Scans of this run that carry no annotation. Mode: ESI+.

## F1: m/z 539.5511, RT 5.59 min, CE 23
- [74.028:99]
- [80.912:86]
- [160.996:87]
- [161.983:90]
- [163.066:91]
- [300.989:92]
- [309.286:100]
- [378.926:96]
- [382.989:88]

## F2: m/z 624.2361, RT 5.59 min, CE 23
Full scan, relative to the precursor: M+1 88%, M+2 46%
- [84.065:72]
- [130.904:64]
- [134.066:82]
- [174.171:81]
- [259.249:100]
- [276.144:71]
- [282.164:70]
- [369.124:92]
- [476.545:89]

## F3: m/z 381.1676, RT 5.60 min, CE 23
- [211.198:2]
- [241.827:2]
- [381.167:100]

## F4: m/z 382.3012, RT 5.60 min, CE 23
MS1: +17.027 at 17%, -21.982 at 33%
- [194.009:2]
- [268.703:2]
- [382.301:100]

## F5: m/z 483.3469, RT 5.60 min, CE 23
- [52.960:23]
- [68.015:25]
- [74.004:23]
- [221.755:24]
- [292.332:27]
- [371.222:62]
- [394.148:25]
- [411.186:25]
- [427.284:67]
- [483.347:100]

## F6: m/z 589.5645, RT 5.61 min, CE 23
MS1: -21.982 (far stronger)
- [100.027:100]
- [333.839:89]
- [481.163:90]
- [496.141:97]

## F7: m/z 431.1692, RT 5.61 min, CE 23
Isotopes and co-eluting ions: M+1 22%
- [50.897:9]
- [90.977:100]
- [248.917:8]
- [257.067:9]
- [301.211:67]
- [360.033:8]
- [361.027:16]
- [363.183:11]
- [409.909:9]
- [431.169:70]

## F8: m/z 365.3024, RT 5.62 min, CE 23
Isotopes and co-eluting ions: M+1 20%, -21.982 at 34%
- [50.040:1]
- [202.066:1]
- [225.085:1]
- [365.303:100]

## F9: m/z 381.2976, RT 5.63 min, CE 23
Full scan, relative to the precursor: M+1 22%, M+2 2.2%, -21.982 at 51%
- [381.168:3]
- [381.297:100]

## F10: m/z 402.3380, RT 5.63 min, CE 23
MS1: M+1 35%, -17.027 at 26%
- [52.042:80]
- [64.018:95]
- [74.092:100]
- [77.951:94]
- [134.838:92]
- [332.124:92]
- [336.802:87]
- [368.896:79]

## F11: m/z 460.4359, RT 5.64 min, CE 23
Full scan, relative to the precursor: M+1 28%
- [53.908:100]
- [64.361:92]
- [68.647:100]
- [77.841:90]
- [112.652:99]
- [114.399:82]
- [125.310:97]
- [188.736:87]
- [222.721:85]
- [321.505:88]

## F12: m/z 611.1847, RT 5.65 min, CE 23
- [202.089:11]
- [239.095:13]
- [299.062:21]
- [300.063:11]
- [311.294:36]
- [313.019:76]
- [355.070:58]
- [356.071:100]
- [369.082:18]
- [611.186:12]

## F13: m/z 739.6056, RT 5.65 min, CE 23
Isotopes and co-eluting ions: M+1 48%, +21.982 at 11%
- [184.074:100]
- [202.089:66]
- [297.132:36]
- [361.040:37]
- [390.379:35]

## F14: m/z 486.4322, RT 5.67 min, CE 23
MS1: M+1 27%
- [59.064:78]
- [69.075:100]
- [103.130:85]
- [140.871:96]
- [224.894:87]
- [438.079:94]

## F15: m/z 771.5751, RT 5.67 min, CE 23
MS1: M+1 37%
- [154.828:46]
- [184.073:100]
- [200.151:50]
- [429.276:76]
- [527.576:48]
- [623.805:44]
- [703.375:56]

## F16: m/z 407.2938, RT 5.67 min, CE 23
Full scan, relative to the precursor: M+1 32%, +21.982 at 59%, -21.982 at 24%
- [174.160:91]
- [273.871:95]
- [341.747:100]
- [375.116:98]

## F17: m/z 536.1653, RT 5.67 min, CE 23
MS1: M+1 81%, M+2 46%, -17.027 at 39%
- [122.938:27]
- [150.086:27]
- [211.972:26]
- [281.052:46]
- [299.061:100]
- [310.795:24]
- [368.880:27]
- [395.352:35]
- [415.037:33]
- [503.107:63]

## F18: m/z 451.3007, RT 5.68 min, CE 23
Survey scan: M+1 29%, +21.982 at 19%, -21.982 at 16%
- [93.980:3]
- [233.230:3]
- [234.864:3]
- [243.864:3]
- [243.974:3]
- [270.104:3]
- [354.863:4]
- [451.301:100]

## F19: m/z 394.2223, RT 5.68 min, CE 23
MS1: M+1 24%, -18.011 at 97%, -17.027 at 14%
- [71.039:68]
- [134.056:64]
- [170.837:66]
- [202.066:100]
- [360.387:64]

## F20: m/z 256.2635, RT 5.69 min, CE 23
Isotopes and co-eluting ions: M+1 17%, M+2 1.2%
- [256.263:100]

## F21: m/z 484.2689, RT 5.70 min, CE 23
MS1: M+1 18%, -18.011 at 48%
- [73.973:12]
- [100.996:12]
- [119.869:10]
- [165.143:12]
- [177.112:17]
- [209.877:12]
- [467.357:21]
- [484.276:100]

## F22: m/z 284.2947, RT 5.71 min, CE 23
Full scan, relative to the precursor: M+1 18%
- [284.295:100]

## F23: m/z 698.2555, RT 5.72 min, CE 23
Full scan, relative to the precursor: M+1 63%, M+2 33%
- [120.089:23]
- [147.884:22]
- [184.074:100]
- [221.085:31]
- [239.096:31]
- [252.939:24]
- [262.262:23]
- [295.104:76]
- [369.122:49]
- [469.412:23]

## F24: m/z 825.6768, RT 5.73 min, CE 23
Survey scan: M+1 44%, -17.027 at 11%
- [108.141:26]
- [117.091:82]
- [175.133:100]
- [184.074:73]
- [233.175:41]
- [291.217:37]
- [314.746:29]
- [349.257:31]
- [541.395:36]
- [738.507:35]

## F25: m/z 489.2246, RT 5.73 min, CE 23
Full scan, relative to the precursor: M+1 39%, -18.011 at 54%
- [88.978:3]
- [202.089:4]
- [346.875:2]
- [377.188:3]
- [395.902:2]
- [400.983:3]
- [416.431:3]
- [417.443:3]
- [433.252:3]
- [489.225:100]

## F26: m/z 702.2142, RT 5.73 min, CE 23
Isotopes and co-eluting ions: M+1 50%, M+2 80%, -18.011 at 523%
- [78.100:41]
- [184.073:100]
- [202.066:52]
- [202.157:41]
- [260.819:46]
- [355.069:60]
- [421.203:39]
- [637.281:39]

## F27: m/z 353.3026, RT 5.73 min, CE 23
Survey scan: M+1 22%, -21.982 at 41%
- [353.303:100]

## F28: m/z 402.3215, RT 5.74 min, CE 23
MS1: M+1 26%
- [82.974:89]
- [173.183:83]
- [330.297:100]

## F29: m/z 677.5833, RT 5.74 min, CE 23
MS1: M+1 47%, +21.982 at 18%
- [73.925:5]
- [115.086:18]
- [184.073:21]
- [263.237:6]
- [280.279:6]
- [377.317:31]
- [395.326:32]
- [477.835:6]
- [580.081:6]
- [677.582:100]

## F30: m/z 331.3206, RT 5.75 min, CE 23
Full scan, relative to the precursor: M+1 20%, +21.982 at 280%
- [63.018:84]
- [77.894:100]
- [82.952:88]
- [114.137:83]
- [118.851:95]
- [143.919:100]

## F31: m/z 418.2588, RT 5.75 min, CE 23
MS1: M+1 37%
- [81.924:85]
- [83.089:77]
- [233.809:100]

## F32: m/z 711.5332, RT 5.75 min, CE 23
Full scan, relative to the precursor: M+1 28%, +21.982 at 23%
- [184.073:100]
- [202.089:2]
- [669.482:2]
- [711.532:34]

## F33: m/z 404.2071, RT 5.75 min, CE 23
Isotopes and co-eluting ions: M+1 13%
- [61.966:46]
- [88.056:49]
- [158.942:45]
- [202.066:80]
- [202.089:100]
- [229.752:45]
- [263.019:46]
- [401.730:48]

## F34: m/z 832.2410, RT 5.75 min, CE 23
- [184.074:21]
- [202.089:13]
- [221.085:19]
- [239.094:10]
- [281.052:14]
- [299.063:22]
- [355.071:100]
- [415.038:15]
- [429.089:20]
- [503.109:11]

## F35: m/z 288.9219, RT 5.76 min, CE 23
- [61.005:43]
- [90.977:67]
- [95.901:40]
- [113.125:33]
- [156.074:41]
- [220.934:100]

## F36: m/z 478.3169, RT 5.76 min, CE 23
- [59.940:53]
- [129.932:53]
- [148.079:57]
- [202.089:100]
- [380.667:53]
- [390.277:54]
- [437.314:56]

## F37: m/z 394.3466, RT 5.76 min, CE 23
- [51.944:2]
- [56.963:2]
- [68.049:3]
- [133.879:3]
- [214.090:2]
- [216.071:3]
- [320.918:3]
- [394.347:100]

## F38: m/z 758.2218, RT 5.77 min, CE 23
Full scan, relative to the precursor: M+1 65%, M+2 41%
- [149.045:10]
- [184.073:52]
- [239.095:20]
- [281.051:34]
- [299.062:100]
- [355.070:45]
- [359.028:28]
- [415.037:40]
- [429.089:50]
- [503.107:48]

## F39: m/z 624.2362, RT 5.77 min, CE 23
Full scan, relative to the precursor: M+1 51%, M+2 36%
- [132.828:51]
- [184.073:54]
- [214.926:58]
- [295.104:100]
- [299.060:71]
- [310.809:52]
- [311.991:55]
- [369.120:63]

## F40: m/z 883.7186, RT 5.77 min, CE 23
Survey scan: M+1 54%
- [117.091:100]
- [127.006:20]
- [175.133:58]
- [184.073:35]
- [203.085:97]
- [233.175:57]
- [291.217:23]
- [599.437:43]
- [743.255:20]
- [755.305:19]

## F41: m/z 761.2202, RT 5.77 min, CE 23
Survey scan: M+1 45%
- [107.967:4]
- [184.073:100]
- [185.077:5]
- [299.061:8]
- [300.063:6]
- [301.059:5]
- [355.070:4]
- [504.109:5]
- [506.107:5]
- [701.438:7]

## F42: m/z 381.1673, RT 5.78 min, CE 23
- [83.069:2]
- [226.823:2]
- [237.015:2]
- [253.215:2]
- [268.032:2]
- [292.269:2]
- [295.262:2]
- [327.857:3]
- [381.167:100]

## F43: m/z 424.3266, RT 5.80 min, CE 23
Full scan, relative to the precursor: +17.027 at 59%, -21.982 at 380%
- [55.969:8]
- [66.026:7]
- [99.129:6]
- [107.921:7]
- [124.996:6]
- [165.869:7]
- [256.929:7]
- [277.836:7]
- [307.323:6]
- [424.327:100]

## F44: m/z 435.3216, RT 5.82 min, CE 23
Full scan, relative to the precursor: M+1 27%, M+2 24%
- [68.031:72]
- [111.088:75]
- [126.144:100]
- [262.842:80]
- [382.175:81]

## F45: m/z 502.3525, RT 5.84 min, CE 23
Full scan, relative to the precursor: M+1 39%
- [57.081:49]
- [76.042:41]
- [101.899:50]
- [150.988:45]
- [158.954:54]
- [191.109:58]
- [240.145:53]
- [254.799:46]
- [273.981:46]
- [299.062:100]

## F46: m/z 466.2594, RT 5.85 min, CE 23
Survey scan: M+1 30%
- [110.092:79]
- [159.936:82]
- [219.062:82]
- [235.907:72]
- [245.775:100]
- [281.038:78]
- [295.897:70]
- [374.862:80]

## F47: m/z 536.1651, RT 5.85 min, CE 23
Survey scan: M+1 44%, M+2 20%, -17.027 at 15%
- [84.094:24]
- [88.997:24]
- [140.153:27]
- [176.066:25]
- [281.052:28]
- [299.061:100]
- [342.180:25]
- [394.047:23]
- [415.037:34]
- [503.109:40]

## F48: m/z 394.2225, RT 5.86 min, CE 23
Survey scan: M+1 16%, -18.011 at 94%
- [54.976:91]
- [86.883:100]
- [88.978:99]
- [123.149:90]
- [133.092:90]
- [152.908:96]
- [163.915:95]

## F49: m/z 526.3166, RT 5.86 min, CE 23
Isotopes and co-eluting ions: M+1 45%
- [64.083:54]
- [95.993:56]
- [115.146:58]
- [223.956:57]
- [270.073:66]
- [283.299:58]
- [327.201:100]
- [347.350:64]
- [423.769:61]

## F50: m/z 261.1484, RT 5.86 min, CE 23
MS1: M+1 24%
- [52.995:100]

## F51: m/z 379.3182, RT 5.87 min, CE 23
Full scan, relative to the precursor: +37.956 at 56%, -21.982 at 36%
- [85.880:7]
- [207.783:7]
- [245.788:7]
- [274.979:7]
- [293.778:8]
- [337.742:7]
- [379.319:100]

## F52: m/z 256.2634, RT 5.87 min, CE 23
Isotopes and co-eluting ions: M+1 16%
- [256.263:100]

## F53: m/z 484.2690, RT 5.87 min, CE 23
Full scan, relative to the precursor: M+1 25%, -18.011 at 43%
- [89.060:15]
- [128.008:13]
- [133.086:20]
- [167.867:12]
- [176.948:16]
- [179.152:12]
- [467.358:16]
- [484.274:100]

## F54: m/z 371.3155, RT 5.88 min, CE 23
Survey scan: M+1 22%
- [54.043:28]
- [71.003:32]
- [208.176:30]
- [285.009:44]
- [321.012:31]
- [355.070:100]

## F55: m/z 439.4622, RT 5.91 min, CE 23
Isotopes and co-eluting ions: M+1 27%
- [249.800:83]
- [258.285:77]
- [292.894:100]
- [382.813:85]

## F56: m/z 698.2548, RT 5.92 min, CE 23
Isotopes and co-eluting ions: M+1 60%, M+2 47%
- [81.072:37]
- [101.088:38]
- [155.101:39]
- [221.085:79]
- [239.094:50]
- [255.048:47]
- [295.104:76]
- [352.380:41]
- [361.399:39]
- [369.123:100]

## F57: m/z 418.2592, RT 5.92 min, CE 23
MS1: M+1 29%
- [52.069:88]
- [90.020:96]
- [244.213:98]
- [355.413:100]
- [395.391:89]
- [399.759:87]

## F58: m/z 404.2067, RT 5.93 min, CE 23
- [110.887:97]
- [113.893:100]
- [170.198:88]
- [388.731:92]

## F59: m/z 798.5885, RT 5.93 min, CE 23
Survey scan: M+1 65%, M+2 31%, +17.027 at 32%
- [105.031:11]
- [106.064:12]
- [158.032:12]
- [184.074:100]
- [202.066:18]
- [207.998:24]
- [513.939:12]
- [733.600:13]

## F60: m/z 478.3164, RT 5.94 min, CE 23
- [103.082:100]
- [133.945:98]
- [202.015:85]
- [225.005:94]

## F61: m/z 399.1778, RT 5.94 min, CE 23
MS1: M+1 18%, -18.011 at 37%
- [68.939:90]
- [70.974:86]
- [85.038:83]
- [94.931:88]
- [130.834:100]
- [140.921:91]
- [164.090:86]
- [175.947:87]
- [224.154:88]
- [282.334:94]

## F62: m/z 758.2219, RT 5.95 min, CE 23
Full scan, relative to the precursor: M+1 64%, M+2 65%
- [184.073:71]
- [239.095:19]
- [281.051:42]
- [299.062:100]
- [355.070:50]
- [359.028:38]
- [415.037:40]
- [429.089:58]
- [503.107:69]
- [617.514:19]

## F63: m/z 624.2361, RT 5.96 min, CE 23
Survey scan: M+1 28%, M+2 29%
- [100.104:82]
- [113.934:79]
- [224.759:74]
- [224.893:81]
- [226.067:70]
- [237.846:100]
- [295.103:97]
- [599.517:80]

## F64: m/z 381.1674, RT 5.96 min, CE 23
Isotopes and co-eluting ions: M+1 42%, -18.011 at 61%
- [50.058:2]
- [51.894:2]
- [122.114:2]
- [366.994:2]
- [381.167:100]

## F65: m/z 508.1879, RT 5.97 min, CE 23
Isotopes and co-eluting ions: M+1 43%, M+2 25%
- [69.973:63]
- [158.968:54]
- [237.080:100]
- [314.246:61]
- [466.170:59]
- [508.195:66]

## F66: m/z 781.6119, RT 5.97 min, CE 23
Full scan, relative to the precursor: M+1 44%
- [128.936:2]
- [131.136:2]
- [184.073:100]
- [277.326:2]
- [397.939:2]
- [580.618:3]
- [596.567:8]
- [645.278:3]
- [763.602:7]
- [781.612:34]

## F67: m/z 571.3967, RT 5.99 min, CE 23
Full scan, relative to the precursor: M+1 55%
- [120.844:2]
- [184.817:2]
- [384.895:2]
- [571.396:100]

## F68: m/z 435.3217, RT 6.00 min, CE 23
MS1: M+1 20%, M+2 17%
- [53.072:95]
- [53.947:100]
- [63.029:90]
- [65.014:92]

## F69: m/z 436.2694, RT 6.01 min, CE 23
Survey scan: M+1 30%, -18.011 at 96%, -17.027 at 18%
- [89.921:100]
- [117.930:87]
- [295.199:81]
- [300.876:83]
- [312.667:84]

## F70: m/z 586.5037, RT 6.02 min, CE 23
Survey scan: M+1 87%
- [89.060:100]
- [133.086:85]
- [154.820:44]
- [159.836:49]
- [282.096:44]
- [425.362:65]
- [543.345:45]
- [569.426:62]

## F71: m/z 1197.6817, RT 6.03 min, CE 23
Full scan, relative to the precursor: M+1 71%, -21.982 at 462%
- [151.187:3]
- [179.171:3]
- [336.067:14]
- [611.666:3]
- [719.391:3]
- [838.987:3]
- [884.609:12]
- [1041.207:3]
- [1179.671:27]
- [1197.684:100]

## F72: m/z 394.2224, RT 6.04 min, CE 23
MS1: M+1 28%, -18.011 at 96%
- [63.927:96]
- [87.975:98]
- [100.984:95]
- [134.859:96]
- [253.729:85]
- [307.956:97]
- [326.383:100]

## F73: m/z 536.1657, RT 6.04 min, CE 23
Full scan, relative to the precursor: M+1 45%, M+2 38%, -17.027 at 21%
- [124.872:21]
- [281.051:24]
- [296.911:20]
- [299.062:100]
- [415.037:56]
- [503.106:32]

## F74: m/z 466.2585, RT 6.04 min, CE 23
- [56.926:91]
- [64.056:90]
- [87.000:79]
- [93.127:78]
- [96.027:78]
- [121.053:85]
- [154.961:85]
- [330.247:100]
- [456.932:89]

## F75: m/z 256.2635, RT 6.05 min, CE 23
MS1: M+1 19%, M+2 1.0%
- [256.263:100]

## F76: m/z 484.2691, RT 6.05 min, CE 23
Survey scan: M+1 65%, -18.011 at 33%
- [71.999:15]
- [78.028:12]
- [112.013:12]
- [179.094:11]
- [197.099:13]
- [232.761:15]
- [298.924:12]
- [399.180:18]
- [467.358:16]
- [484.275:100]

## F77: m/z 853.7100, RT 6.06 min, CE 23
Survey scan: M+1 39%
- [117.091:100]
- [145.102:30]
- [175.133:72]
- [184.073:64]
- [224.004:27]
- [233.175:46]
- [259.084:31]
- [267.732:26]
- [417.319:30]
- [488.468:33]

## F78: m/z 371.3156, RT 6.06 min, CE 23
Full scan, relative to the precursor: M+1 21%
- [189.140:35]
- [211.876:34]
- [324.321:34]
- [329.297:28]
- [355.070:100]

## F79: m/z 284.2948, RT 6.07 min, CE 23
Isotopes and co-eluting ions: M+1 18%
- [284.295:100]

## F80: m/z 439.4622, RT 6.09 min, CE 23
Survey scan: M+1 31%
- [93.050:84]
- [316.873:100]
- [411.185:86]

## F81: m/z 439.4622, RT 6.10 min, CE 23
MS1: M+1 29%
- [59.964:76]
- [110.943:79]
- [130.047:78]
- [214.773:88]
- [292.118:100]

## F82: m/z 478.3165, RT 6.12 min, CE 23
- [53.963:75]
- [58.006:83]
- [88.869:98]
- [91.875:80]
- [154.807:73]
- [202.103:100]
- [277.121:93]
- [401.871:91]

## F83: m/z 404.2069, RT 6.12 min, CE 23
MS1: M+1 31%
- [52.371:87]
- [63.057:82]
- [64.195:96]
- [69.633:83]
- [72.849:85]
- [80.126:88]
- [83.402:100]
- [92.231:94]
- [153.293:91]
- [404.205:86]

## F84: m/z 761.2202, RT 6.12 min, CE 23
- [184.073:100]
- [185.077:6]
- [299.062:15]
- [300.062:10]
- [431.086:7]
- [504.108:7]
- [505.106:7]
- [506.106:19]
- [563.428:6]
- [761.222:15]

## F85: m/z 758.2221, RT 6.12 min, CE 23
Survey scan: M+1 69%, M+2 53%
- [149.045:14]
- [184.073:44]
- [239.095:18]
- [281.051:32]
- [299.062:100]
- [355.070:43]
- [359.029:49]
- [415.037:38]
- [429.089:60]
- [503.107:51]

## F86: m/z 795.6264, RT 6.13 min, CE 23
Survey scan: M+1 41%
- [184.073:100]
- [202.089:3]
- [777.618:6]
- [795.628:37]

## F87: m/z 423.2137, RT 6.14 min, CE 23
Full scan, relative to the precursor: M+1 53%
- [89.060:3]
- [133.086:3]
- [180.006:3]
- [292.333:2]
- [302.844:2]
- [423.214:100]

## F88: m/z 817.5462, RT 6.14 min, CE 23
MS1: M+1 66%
- [85.961:14]
- [141.116:16]
- [184.073:100]
- [283.019:74]
- [283.288:13]
- [535.474:20]
- [634.541:25]
- [758.539:32]

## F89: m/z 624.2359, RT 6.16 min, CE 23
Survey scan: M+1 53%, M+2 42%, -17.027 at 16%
- [163.044:96]
- [164.918:84]
- [166.896:81]
- [197.889:92]
- [221.085:91]
- [239.095:100]

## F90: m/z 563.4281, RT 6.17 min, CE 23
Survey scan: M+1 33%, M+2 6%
- [563.428:100]

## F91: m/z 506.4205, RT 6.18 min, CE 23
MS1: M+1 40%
- [118.914:85]
- [208.956:100]
- [226.755:89]
- [229.082:96]
- [348.191:95]
- [437.030:82]

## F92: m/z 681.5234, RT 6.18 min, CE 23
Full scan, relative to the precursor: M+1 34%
- [86.090:3]
- [142.140:3]
- [184.073:100]
- [185.077:3]
- [202.066:4]
- [340.017:3]
- [346.874:3]
- [435.516:3]
- [549.088:3]
- [681.523:19]

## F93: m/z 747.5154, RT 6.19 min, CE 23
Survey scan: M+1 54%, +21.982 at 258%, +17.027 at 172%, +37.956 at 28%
- [97.050:8]
- [126.054:8]
- [146.075:8]
- [184.073:100]
- [200.182:7]
- [317.146:7]
- [596.284:8]
- [614.125:8]
- [664.891:9]

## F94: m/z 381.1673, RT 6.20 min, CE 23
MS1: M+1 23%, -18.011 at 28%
- [119.055:2]
- [234.095:2]
- [298.081:2]
- [309.034:2]
- [365.844:1]
- [366.898:2]
- [381.167:100]

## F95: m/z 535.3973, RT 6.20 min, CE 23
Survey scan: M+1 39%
- [98.107:3]
- [202.066:5]
- [281.051:4]
- [299.061:11]
- [405.952:3]
- [415.034:3]
- [432.462:3]
- [438.866:3]
- [522.056:3]
- [535.396:100]

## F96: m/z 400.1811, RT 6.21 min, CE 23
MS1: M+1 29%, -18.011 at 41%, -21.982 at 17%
- [57.928:2]
- [62.094:3]
- [72.900:3]
- [113.926:3]
- [252.900:3]
- [355.205:3]
- [371.042:3]
- [400.181:100]

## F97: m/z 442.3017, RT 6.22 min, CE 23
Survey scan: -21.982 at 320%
- [183.104:2]
- [425.175:3]
- [442.300:100]

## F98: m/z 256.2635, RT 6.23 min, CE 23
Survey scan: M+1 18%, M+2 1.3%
- [256.263:100]

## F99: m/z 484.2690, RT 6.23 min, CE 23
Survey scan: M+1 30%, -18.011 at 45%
- [77.042:11]
- [84.940:12]
- [121.035:11]
- [133.086:12]
- [203.071:11]
- [209.117:16]
- [224.016:11]
- [422.379:13]
- [467.359:28]
- [484.275:100]

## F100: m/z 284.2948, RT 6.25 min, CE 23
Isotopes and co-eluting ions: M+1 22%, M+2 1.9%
- [284.295:100]

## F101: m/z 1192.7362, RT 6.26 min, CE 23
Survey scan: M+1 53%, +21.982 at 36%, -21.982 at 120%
- [202.089:7]
- [900.638:37]
- [901.641:100]
- [1089.591:4]
- [1192.736:81]

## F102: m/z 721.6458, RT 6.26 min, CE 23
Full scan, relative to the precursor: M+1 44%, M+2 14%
- [77.074:1]
- [77.077:1]
- [144.044:1]
- [184.073:19]
- [341.069:1]
- [355.081:1]
- [380.316:1]
- [439.388:1]
- [467.358:1]
- [721.645:100]

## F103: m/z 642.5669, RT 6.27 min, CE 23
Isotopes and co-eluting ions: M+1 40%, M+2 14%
- [102.128:100]
- [115.977:26]
- [175.113:32]
- [184.073:31]
- [191.107:50]
- [202.066:52]
- [352.937:31]
- [365.727:32]
- [423.701:29]
- [547.851:32]

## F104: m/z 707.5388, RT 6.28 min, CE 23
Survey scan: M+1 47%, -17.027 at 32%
- [86.986:2]
- [90.944:2]
- [106.142:3]
- [107.897:2]
- [146.132:3]
- [184.073:100]
- [185.077:3]
- [245.764:2]
- [707.538:24]

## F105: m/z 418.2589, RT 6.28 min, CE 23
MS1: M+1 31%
- [50.804:54]
- [53.832:51]
- [54.839:48]
- [113.169:47]
- [187.258:50]
- [202.066:100]
- [369.960:60]

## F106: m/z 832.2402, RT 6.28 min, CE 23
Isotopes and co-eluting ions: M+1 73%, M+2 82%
- [184.073:45]
- [221.084:11]
- [239.095:20]
- [281.050:10]
- [283.019:100]
- [299.062:28]
- [355.070:98]
- [415.035:11]
- [429.088:13]
- [503.106:13]

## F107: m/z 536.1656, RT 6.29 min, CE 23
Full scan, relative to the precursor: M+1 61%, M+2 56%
- [167.055:23]
- [281.050:31]
- [299.062:100]
- [415.035:33]
- [453.730:25]
- [503.110:42]
- [516.112:22]

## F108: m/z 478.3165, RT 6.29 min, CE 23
- [52.176:89]
- [54.558:90]
- [71.682:82]
- [72.978:96]
- [75.141:89]
- [76.155:86]
- [76.563:86]
- [84.017:80]
- [137.595:100]
- [302.364:100]

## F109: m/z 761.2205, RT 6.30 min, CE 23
- [184.073:100]
- [185.076:5]
- [219.209:3]
- [282.052:3]
- [299.062:9]
- [300.062:6]
- [358.184:3]
- [431.088:6]
- [505.107:4]
- [506.107:4]

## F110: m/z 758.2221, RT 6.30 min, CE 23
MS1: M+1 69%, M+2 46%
- [184.074:27]
- [221.085:14]
- [239.095:18]
- [281.052:43]
- [299.062:100]
- [355.070:47]
- [359.028:43]
- [415.036:42]
- [429.089:58]
- [503.107:60]

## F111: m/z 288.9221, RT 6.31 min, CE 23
- [67.058:38]
- [90.977:92]
- [103.100:54]
- [149.122:43]
- [152.170:49]
- [220.935:100]
- [251.766:52]
- [286.216:42]

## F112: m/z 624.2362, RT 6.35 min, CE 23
- [102.102:100]
- [125.121:99]
- [197.137:94]

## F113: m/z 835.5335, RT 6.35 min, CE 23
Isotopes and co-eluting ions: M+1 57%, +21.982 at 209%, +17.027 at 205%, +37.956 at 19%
- [104.925:12]
- [184.073:48]
- [259.304:12]
- [356.070:13]
- [463.030:14]
- [575.503:100]
- [586.616:14]
- [748.495:21]
- [835.531:44]

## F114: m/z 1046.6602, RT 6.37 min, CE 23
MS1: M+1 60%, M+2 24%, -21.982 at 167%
- [884.602:1]
- [1046.660:100]

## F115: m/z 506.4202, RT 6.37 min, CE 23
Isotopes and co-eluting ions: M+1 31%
- [57.002:81]
- [61.014:89]
- [69.912:85]
- [193.077:91]
- [235.164:94]
- [409.281:96]
- [412.746:87]
- [496.820:100]

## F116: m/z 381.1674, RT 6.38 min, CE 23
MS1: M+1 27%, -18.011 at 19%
- [52.048:2]
- [381.167:100]

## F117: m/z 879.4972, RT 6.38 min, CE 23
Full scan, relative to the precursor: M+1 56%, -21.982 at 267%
- [146.818:2]
- [286.990:19]
- [389.940:1]
- [532.903:2]
- [756.975:2]
- [795.914:2]
- [879.496:100]

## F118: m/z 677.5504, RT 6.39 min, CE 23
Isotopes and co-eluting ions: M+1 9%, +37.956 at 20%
- [184.073:100]
- [185.077:2]

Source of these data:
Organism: Homo sapiens
Instrument: Thermo Orbitrap Exploris 240
Preparation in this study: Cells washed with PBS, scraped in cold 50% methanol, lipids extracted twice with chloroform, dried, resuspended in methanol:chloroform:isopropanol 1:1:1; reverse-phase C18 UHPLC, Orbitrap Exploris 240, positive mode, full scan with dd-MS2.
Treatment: mock infection
Material: cultured fibroblast cells
Time: 72 hours post infection
Strain: HFF-hTERT fibroblasts
Sample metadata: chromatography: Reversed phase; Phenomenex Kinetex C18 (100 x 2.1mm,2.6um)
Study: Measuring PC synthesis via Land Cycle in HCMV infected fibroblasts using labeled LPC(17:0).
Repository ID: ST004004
